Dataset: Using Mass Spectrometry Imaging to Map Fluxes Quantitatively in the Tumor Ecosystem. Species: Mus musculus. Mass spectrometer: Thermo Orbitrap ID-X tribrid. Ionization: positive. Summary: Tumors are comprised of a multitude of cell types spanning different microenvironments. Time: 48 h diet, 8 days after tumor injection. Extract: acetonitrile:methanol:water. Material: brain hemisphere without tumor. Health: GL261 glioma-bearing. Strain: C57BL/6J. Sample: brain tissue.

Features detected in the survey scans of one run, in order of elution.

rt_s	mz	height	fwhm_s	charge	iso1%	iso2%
134	108.081	2.6e3	18	-	-	-
134	98.984	2.3e3	13	-	-	-
134	159.113	2.3e3	18	-	-	-
136	104.037	4.7e4	72	-	-	-
136	83.060	9.3e3	20	-	-	-
136	90.021	9.1e3	26	-	-	-
136	112.051	8.4e3	19	-	-	-
136	151.061	8.3e3	55	-	-	-
136	139.072	5.6e3	13	-	-	-
136	468.389	5.0e3	22	-	-	-
136	116.062	4.3e3	11	-	-	-
136	94.052	4.1e3	31	-	-	-
136	125.107	3.9e3	31	-	-	-
136	131.048	3.4e3	29	-	-	-
136	556.442	3.4e3	18	-	-	-
136	129.102	3.1e3	24	-	-	-
136	290.269	3.1e3	26	-	-	-
136	692.601	2.6e3	18	-	-	-
136	219.080	2.4e3	16	-	-	-
138	79.041	5.4e4	29	-	-	-
138	212.092	5.3e4	31	-	-	-
138	89.060	7.8e3	13	-	-	-
138	576.411	5.3e3	28	-	-	-
138	74.096	5.1e3	17	-	-	-
140	133.063	1.1e4	22	-	-	-
140	158.154	9.6e3	18	-	-	-
140	145.134	8.8e3	13	-	-	-
140	80.037	5.9e3	17	-	-	-
142	141.064	4.0e4	8	-	-	-
142	190.107	1.0e4	42	-	-	-
142	151.061	1.0e4	13	-	-	-
142	118.086	1.0e4	10	-	-	-
142	326.196	9.5e3	17	-	-	-
142	93.045	9.4e3	8	-	-	-
142	103.075	9.0e3	20	-	-	-
142	272.110	8.4e3	13	-	-	-
142	170.092	7.2e3	28	-	-	-
142	118.123	6.5e3	29	-	-	-
142	118.065	6.3e3	8	-	-	-
142	469.938	5.7e3	19	-	-	-
142	130.086	5.4e3	17	-	-	-
142	222.149	4.7e3	24	-	-	-
142	189.039	4.6e3	11	-	-	-
142	332.185	4.4e3	33	-	-	-
142	652.570	4.1e3	20	-	-	-
142	228.196	3.8e3	31	-	-	-
142	388.254	3.7e3	17	-	-	-
142	245.149	3.0e3	13	-	-	-
142	115.086	2.7e3	22	-	-	-
142	126.066	2.3e3	20	-	-	-
144	95.060	7.0e4	13	1	9	-
144	269.101	5.0e4	10	-	-	-
144	95.059	1.1e4	11	-	-	-
144	83.060	8.3e3	8	-	-	-
144	123.080	8.3e3	11	-	-	-
144	240.102	5.1e3	11	-	-	-
144	373.950	5.0e3	8	-	-	-
144	115.075	3.5e3	26	-	-	-
146	116.143	1.1e4	11	-	-	-
146	244.154	5.2e3	8	-	-	-
147	133.063	1.5e4	27	-	-	-
149	155.034	2.7e4	18	-	-	-
151	80.049	3.7e4	17	-	-	-
151	361.139	3.0e4	14	-	-	-
151	326.378	3.0e4	27	-	-	-
151	88.112	1.8e4	18	-	-	-
153	277.127	3.7e4	16	-	-	-
153	372.078	3.6e4	9	-	-	-
153	450.055	3.3e4	25	-	-	-
153	203.085	2.6e4	12	-	-	-
153	483.205	2.5e4	25	-	-	-
153	388.394	2.1e4	31	-	-	-
153	118.086	1.7e4	31	-	-	-
153	482.202	1.5e4	13	-	-	-
155	361.358	7.6e4	9	-	-	-
155	272.110	7.1e4	20	-	-	-
155	235.164	6.2e4	14	-	-	-
155	102.128	3.9e4	47	-	-	-
155	688.210	3.2e4	7	-	-	-
155	693.227	3.1e4	11	-	-	-
155	543.186	2.9e4	16	-	-	-
155	141.078	2.5e4	23	-	-	-
155	528.032	1.7e4	18	-	-	-
155	68.530	1.4e4	22	-	-	-
155	377.094	1.3e4	13	-	-	-
156	268.093	8.3e4	20	-	-	-
156	173.476	8.2e4	9	-	-	-
156	140.075	6.8e4	11	-	-	-
156	121.086	1.9e4	21	-	-	-
156	183.029	1.4e4	9	-	-	-
156	374.378	1.0e4	35	-	-	-
158	194.085	5.0e4	36	-	-	-
158	548.203	4.3e4	9	-	-	-
158	346.081	2.2e4	16	-	-	-
158	67.276	1.3e4	11	-	-	-
160	137.059	7.3e4	18	-	-	-
160	484.209	5.7e4	18	1	39	-
160	68.280	4.4e4	20	-	-	-
160	138.091	2.4e4	29	-	-	-
162	155.034	4.4e4	12	-	-	-
162	112.050	1.3e4	14	-	-	-
163	104.037	4.9e4	12	-	-	-
163	123.055	3.9e4	9	-	-	-
163	106.052	1.5e4	22	-	-	-
163	777.562	1.2e4	13	-	-	-
165	121.966	1.4e4	16	-	-	-
165	215.256	1.3e4	11	-	-	-
167	290.086	1.4e4	9	-	-	-
169	214.253	3.3e4	17	-	-	-
173	88.112	1.3e4	9	-	-	-
174	104.037	5.1e4	11	-	-	-
176	80.049	4.2e4	13	-	-	-
176	102.128	3.7e4	22	-	-	-
178	171.113	7.1e4	29	-	-	-
178	210.133	3.2e4	17	-	-	-
178	90.090	2.4e4	47	-	-	-
178	332.305	1.7e4	17	-	-	-
180	130.159	3.8e4	7	-	-	-
180	194.084	3.6e4	11	-	-	-
180	127.072	2.9e4	22	-	-	-
182	123.055	6.7e4	20	-	-	-
182	105.045	6.6e4	33	-	-	-
182	735.573	5.5e4	39	-	-	-
182	346.347	3.1e4	31	-	-	-
182	132.056	2.9e4	22	-	-	-
182	240.268	2.8e4	52	-	-	-
182	834.600	2.4e4	11	-	-	-
182	92.032	1.8e4	20	-	-	-
182	83.060	1.6e4	25	-	-	-
184	239.139	3.9e4	22	-	-	-
184	219.142	2.7e4	9	-	-	-
185	104.071	6.3e4	13	-	-	-
185	665.583	5.1e4	33	-	-	-
185	202.180	4.6e4	27	-	-	-
185	762.595	4.5e4	22	-	-	-
185	138.091	3.3e4	27	-	-	-
185	837.547	2.7e4	24	-	-	-
185	91.054	2.6e4	22	-	-	-
187	332.311	5.9e4	22	-	-	-
187	330.060	4.8e4	18	-	-	-
187	214.091	3.3e4	17	-	-	-
189	104.037	6.7e4	26	-	-	-
189	731.606	5.6e4	22	-	-	-
189	792.553	5.2e4	35	-	-	-
189	239.106	3.6e4	14	-	-	-
189	106.052	2.6e4	9	-	-	-
189	748.527	2.6e4	27	-	-	-
189	234.077	2.3e4	31	-	-	-
189	88.112	2.2e4	26	-	-	-
191	130.159	5.0e4	26	-	-	-
191	114.091	4.0e4	15	-	-	-
191	224.114	3.7e4	15	-	-	-
191	122.095	2.9e4	76	-	-	-
191	123.100	2.4e4	33	-	-	-
193	80.049	5.0e4	18	-	-	-
195	104.071	6.0e4	13	-	-	-
195	782.569	3.2e4	52	-	-	-
195	225.118	3.1e4	9	-	-	-
195	227.124	2.9e4	16	-	-	-
196	361.359	5.6e4	13	-	-	-
196	138.091	4.6e4	18	-	-	-
196	110.035	3.7e4	13	-	-	-
196	226.121	3.0e4	11	-	-	-
196	440.356	2.9e4	22	-	-	-
198	274.088	5.0e4	13	-	-	-
198	276.094	2.2e4	7	-	-	-
198	161.034	1.5e4	13	-	-	-
200	105.045	7.3e4	18	-	-	-
200	102.128	6.6e4	24	-	-	-
200	119.035	6.2e4	13	-	-	-
200	275.091	4.1e4	9	-	-	-
200	83.333	2.2e4	44	-	-	-
202	187.108	2.7e4	11	-	-	-
202	91.054	2.2e4	13	-	-	-
204	335.341	5.6e4	40	-	-	-
207	104.037	5.0e4	9	-	-	-
207	204.123	3.4e4	13	-	-	-
209	195.107	2.7e4	11	-	-	-
211	118.065	8.0e4	13	-	-	-
211	167.089	7.6e4	7	-	-	-
211	193.100	3.0e4	19	-	-	-
211	192.097	2.8e4	13	-	-	-
213	91.052	7.2e4	57	-	-	-
213	302.125	3.1e4	9	-	-	-
215	80.049	6.9e4	24	-	-	-
215	272.118	6.6e4	13	-	-	-
215	123.055	6.5e4	15	-	-	-
215	212.237	4.7e4	19	-	-	-
215	318.315	4.1e4	37	-	-	-
215	284.331	3.4e4	26	-	-	-
215	131.049	3.0e4	9	-	-	-
215	196.110	2.6e4	19	-	-	-
217	105.045	6.1e4	17	-	-	-
217	190.107	4.6e4	30	-	-	-
217	132.056	2.4e4	35	-	-	-
217	365.316	1.9e4	13	-	-	-
217	732.609	1.6e4	32	-	-	-
217	86.060	1.4e4	39	-	-	-
219	76.076	8.0e4	11	-	-	-
219	305.293	7.8e4	30	-	-	-
219	102.128	6.5e4	28	-	-	-
219	146.980	6.3e4	22	-	-	-
219	103.053	5.2e4	15	-	-	-
219	763.595	3.9e4	63	-	-	-
219	275.127	3.7e4	13	-	-	-
219	149.060	3.5e4	13	-	-	-
219	133.063	3.2e4	26	-	-	-
219	76.325	2.0e4	30	-	-	-
219	88.112	1.8e4	34	-	-	-
220	91.054	7.9e4	17	-	-	-
220	304.283	6.7e4	17	-	-	-
220	194.084	5.4e4	17	-	-	-
220	127.073	5.3e4	22	-	-	-
220	242.158	3.1e4	50	-	-	-
220	786.600	2.6e4	32	-	-	-
220	134.094	1.9e4	13	-	-	-
222	307.305	1.4e4	26	-	-	-
224	256.300	4.2e4	22	-	-	-
224	234.077	3.7e4	26	-	-	-
226	121.966	3.1e4	26	-	-	-
226	114.091	3.0e4	39	-	-	-
228	139.050	5.9e4	7	-	-	-
228	104.037	5.7e4	24	-	-	-
228	214.091	4.5e4	35	-	-	-
228	111.055	4.4e4	22	-	-	-
228	304.279	3.3e4	30	-	-	-
228	202.180	3.0e4	24	-	-	-
228	318.279	2.6e4	15	-	-	-
228	121.086	2.6e4	30	-	-	-
228	100.076	2.2e4	11	-	-	-
228	106.052	2.1e4	24	-	-	-
228	103.075	1.7e4	21	-	-	-
230	118.085	5.6e4	13	-	-	-
230	130.159	3.3e4	15	-	-	-
230	365.316	2.5e4	9	-	-	-
230	616.176	2.0e4	13	-	-	-
230	290.284	1.4e4	19	-	-	-
232	194.084	6.8e4	13	-	-	-
232	205.123	5.5e4	6	-	-	-
232	239.139	5.1e4	15	-	-	-
232	190.107	5.0e4	13	-	-	-
232	789.619	2.4e4	30	-	-	-
233	276.268	3.4e4	28	-	-	-
233	116.071	1.4e4	37	-	-	-
235	810.600	2.4e4	17	-	-	-
235	138.091	2.3e4	17	-	-	-
237	139.050	6.7e4	24	-	-	-
237	137.043	5.9e4	9	-	-	-
237	688.156	2.7e4	9	-	-	-
239	207.129	6.8e4	13	-	-	-
239	104.037	3.1e4	7	-	-	-
241	86.096	7.9e4	13	-	-	-
241	146.980	2.2e4	13	-	-	-
241	145.049	1.4e4	20	-	-	-
243	119.088	6.8e4	9	-	-	-
243	144.102	5.6e4	11	-	-	-
243	85.028	5.1e4	13	-	-	-
243	138.042	5.0e4	7	-	-	-
243	147.056	3.7e4	9	-	-	-
243	119.083	1.8e4	9	-	-	-
245	207.126	6.5e4	9	-	-	-
245	194.084	5.5e4	16	-	-	-
245	102.128	4.8e4	9	-	-	-
245	110.035	4.5e4	7	1	16	-
245	119.035	3.6e4	7	-	-	-
245	98.984	1.4e4	22	-	-	-
245	120.039	1.0e4	14	-	-	-
247	206.122	4.2e4	20	-	-	-
247	269.082	2.4e4	13	-	-	-
247	295.083	1.6e4	18	-	-	-
247	167.092	1.5e4	13	-	-	-
247	307.044	1.4e4	16	-	-	-
247	137.053	1.2e4	13	-	-	-
247	270.086	1.1e4	13	-	-	-
247	155.010	1.0e4	22	-	-	-
247	152.074	9.0e3	9	-	-	-
247	94.040	8.1e3	13	-	-	-
248	212.092	7.6e4	13	-	-	-
248	550.213	1.5e4	9	-	-	-
248	164.082	9.8e3	13	-	-	-
248	80.024	5.1e3	20	-	-	-
250	544.192	7.7e4	13	-	-	-
250	545.196	7.0e4	11	-	-	-
250	547.202	6.4e4	11	1	44	-
250	110.035	6.2e4	9	1	11	-
250	541.182	5.6e4	13	-	-	-
250	539.175	5.4e4	11	-	-	-
250	546.199	5.3e4	11	-	-	-
250	540.179	4.6e4	13	-	-	-
250	142.063	4.3e4	9	-	-	-
250	166.089	3.5e4	7	-	-	-
250	277.115	2.8e4	11	-	-	-
250	549.209	2.3e4	13	-	-	-
250	294.080	1.7e4	14	-	-	-
250	562.161	1.0e4	11	-	-	-
250	186.112	9.6e3	13	-	-	-
250	90.021	7.8e3	26	-	-	-
250	93.034	6.5e3	9	-	-	-
252	272.098	7.7e4	14	-	-	-
252	273.101	6.9e4	16	-	-	-
252	165.086	6.3e4	7	-	-	-
252	119.035	5.6e4	9	-	-	-
252	190.107	4.6e4	20	1	14	-
252	327.141	3.3e4	11	-	-	-
252	164.083	2.7e4	7	-	-	-
252	134.063	2.4e4	7	-	-	-
252	135.067	2.3e4	9	-	-	-
252	88.058	2.2e4	9	-	-	-
252	178.081	1.8e4	9	-	-	-
252	566.174	1.4e4	7	-	-	-
252	567.178	1.3e4	7	-	-	-
252	164.092	1.3e4	13	-	-	-
252	139.098	1.3e4	9	-	-	-
252	163.061	1.2e4	9	-	-	-
252	138.030	1.1e4	11	-	-	-
252	480.175	1.1e4	16	-	-	-
252	130.086	9.4e3	24	-	-	-
252	123.080	8.4e3	28	-	-	-
252	569.184	6.8e3	7	-	-	-
252	764.598	6.4e3	9	-	-	-
254	296.087	5.6e4	16	1	27	14
254	144.982	2.4e4	11	-	-	-
254	564.168	2.3e4	11	-	-	-
254	228.269	2.3e4	28	-	-	-
254	130.159	2.2e4	22	-	-	-
254	559.150	1.8e4	13	1	57	-
254	179.085	1.5e4	9	-	-	-
254	88.112	1.2e4	11	-	-	-
254	163.079	1.2e4	7	-	-	-
254	177.078	1.2e4	5	-	-	-
254	732.610	1.1e4	7	-	-	-
254	133.063	1.1e4	9	-	-	-
254	162.058	9.7e3	7	-	-	-
254	118.123	9.3e3	11	-	-	-
254	312.061	8.5e3	9	-	-	-
254	118.065	8.3e3	20	-	-	-
254	84.044	5.5e3	20	-	-	-
255	104.037	3.3e4	14	-	-	-
255	123.100	9.6e3	18	-	-	-
255	127.050	6.9e3	9	-	-	-
257	338.050	4.2e4	9	-	-	-
257	713.067	4.1e4	7	-	-	-
257	340.047	3.9e4	9	-	-	-
257	711.070	3.9e4	9	-	-	-
257	80.049	3.5e4	7	-	-	-
257	715.064	3.2e4	9	-	-	-
257	285.047	2.5e4	7	-	-	-
257	336.053	2.4e4	9	-	-	-
257	116.143	2.0e4	24	-	-	-
257	342.044	1.4e4	7	-	-	-
257	719.058	8.2e3	7	-	-	-
257	240.142	5.3e3	40	-	-	-
257	427.378	5.3e3	34	-	-	-
259	150.057	8.3e4	7	-	-	-
259	114.066	5.7e4	48	-	-	-
259	83.060	1.1e4	25	-	-	-
259	218.113	9.6e3	7	-	-	-
259	400.183	7.5e3	7	-	-	-
259	107.060	6.3e3	26	-	-	-
259	75.010	4.7e3	44	-	-	-
261	190.107	4.6e4	48	-	-	-
261	93.040	2.9e4	19	-	-	-
261	138.091	2.1e4	24	-	-	-
261	250.151	1.3e4	7	-	-	-
261	89.060	1.0e4	31	-	-	-
261	252.158	9.7e3	9	-	-	-
261	145.133	8.5e3	15	-	-	-
261	175.071	7.4e3	11	-	-	-
261	111.055	6.2e3	15	-	-	-
261	401.250	4.9e3	11	-	-	-
263	133.030	4.9e4	8	-	-	-
263	173.092	1.8e4	11	1	18	-
263	139.058	1.3e4	9	-	-	-
263	220.081	9.1e3	19	-	-	-
263	86.060	9.0e3	17	-	-	-
263	251.155	6.1e3	9	-	-	-
263	145.985	5.6e3	17	-	-	-
263	74.096	5.6e3	19	-	-	-
263	691.598	5.5e3	59	-	-	-
263	210.133	4.7e3	30	-	-	-
263	96.044	3.7e3	8	-	-	-
263	72.081	2.7e3	9	-	-	-
265	251.159	7.3e4	13	-	-	-
265	249.153	4.3e4	13	-	-	-
265	176.128	1.7e4	13	-	-	-
265	123.964	1.0e4	10	-	-	-
265	211.980	1.0e4	11	-	-	-
265	106.049	8.0e3	11	-	-	-
265	176.075	7.3e3	8	-	-	-
265	248.124	6.3e3	11	-	-	-
265	183.043	6.0e3	13	-	-	-
265	85.028	5.9e3	11	-	-	-
265	227.114	5.4e3	24	-	-	-
265	651.567	5.4e3	46	-	-	-
265	768.554	4.7e3	38	-	-	-
265	110.071	4.1e3	61	-	-	-
265	212.122	3.3e3	11	-	-	-
265	551.631	3.2e3	19	-	-	-
265	152.107	2.3e3	11	-	-	-
267	138.053	3.2e4	10	-	-	-
